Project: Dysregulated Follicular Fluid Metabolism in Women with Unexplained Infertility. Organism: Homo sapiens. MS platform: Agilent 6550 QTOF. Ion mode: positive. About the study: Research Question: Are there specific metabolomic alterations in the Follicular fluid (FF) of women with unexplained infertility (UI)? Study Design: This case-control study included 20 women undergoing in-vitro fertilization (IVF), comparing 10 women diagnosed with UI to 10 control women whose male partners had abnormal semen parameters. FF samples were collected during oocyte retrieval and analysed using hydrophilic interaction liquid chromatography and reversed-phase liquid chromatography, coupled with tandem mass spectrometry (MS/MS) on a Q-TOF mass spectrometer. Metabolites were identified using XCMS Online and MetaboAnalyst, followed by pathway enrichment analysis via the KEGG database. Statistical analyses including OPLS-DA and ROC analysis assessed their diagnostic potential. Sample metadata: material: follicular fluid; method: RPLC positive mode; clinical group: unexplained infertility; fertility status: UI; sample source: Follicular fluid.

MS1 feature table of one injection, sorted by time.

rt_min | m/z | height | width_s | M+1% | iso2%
10.27 | 353.3358 | 1.9e4 | 18 | 27 | -
10.27 | 432.2318 | 1.9e4 | 38 | - | -
10.27 | 478.4166 | 1.8e4 | 18 | - | -
10.27 | 447.3747 | 1.8e4 | 26 | 34 | -
10.32 | 617.4676 | 1.8e5 | 20 | - | -
10.32 | 638.5274 | 1.2e5 | 20 | 38 | -
10.32 | 568.4836 | 1.0e5 | 17 | 36 | -
10.32 | 368.4196 | 8.9e4 | 20 | 27 | -
10.32 | 417.3665 | 8.2e4 | 20 | 30 | -
10.32 | 505.4185 | 8.1e4 | 20 | 35 | 11
10.32 | 435.3762 | 7.5e4 | 16 | 28 | -
10.32 | 415.2057 | 6.9e4 | 40 | 25 | -
10.32 | 615.4517 | 4.9e4 | 24 | 38 | -
10.32 | 405.3663 | 4.8e4 | 45 | 28 | -
10.32 | 383.3253 | 4.5e4 | 24 | 28 | -
10.32 | 366.3676 | 4.3e4 | 16 | 31 | -
10.32 | 523.4300 | 4.1e4 | 18 | - | -
10.32 | 592.4813 | 3.9e4 | 16 | - | -
10.32 | 545.4086 | 3.3e4 | 24 | - | -
10.32 | 391.3522 | 2.9e4 | 26 | 27 | -
10.32 | 547.4264 | 2.8e4 | 24 | - | -
10.32 | 119.0835 | 2.6e4 | 45 | - | -
10.32 | 542.4677 | 2.6e4 | 27 | - | -
10.32 | 540.4489 | 2.5e4 | 27 | - | -
10.32 | 457.3585 | 2.5e4 | 21 | 33 | -
10.32 | 297.2369 | 2.2e4 | 23 | - | -
10.32 | 751.6088 | 1.8e4 | 24 | 51 | -
10.32 | 529.4179 | 1.8e4 | 27 | - | -
10.36 | 640.5437 | 4.0e5 | 17 | 37 | -
10.36 | 577.4757 | 2.5e5 | 20 | 36 | -
10.36 | 595.4880 | 6.5e4 | 20 | - | -
10.36 | 475.2907 | 4.8e4 | 20 | 30 | -
10.36 | 480.4342 | 4.8e4 | 17 | 35 | -
10.36 | 612.5116 | 4.6e4 | 20 | 38 | -
10.36 | 435.3409 | 3.1e4 | 23 | - | -
10.36 | 403.3507 | 3.0e4 | 29 | 29 | -
10.36 | 645.4878 | 2.5e4 | 27 | 41 | -
10.36 | 626.5253 | 2.3e4 | 14 | 43 | -
10.36 | 636.5107 | 2.3e4 | 23 | - | -
10.36 | 245.2222 | 2.3e4 | 20 | - | -
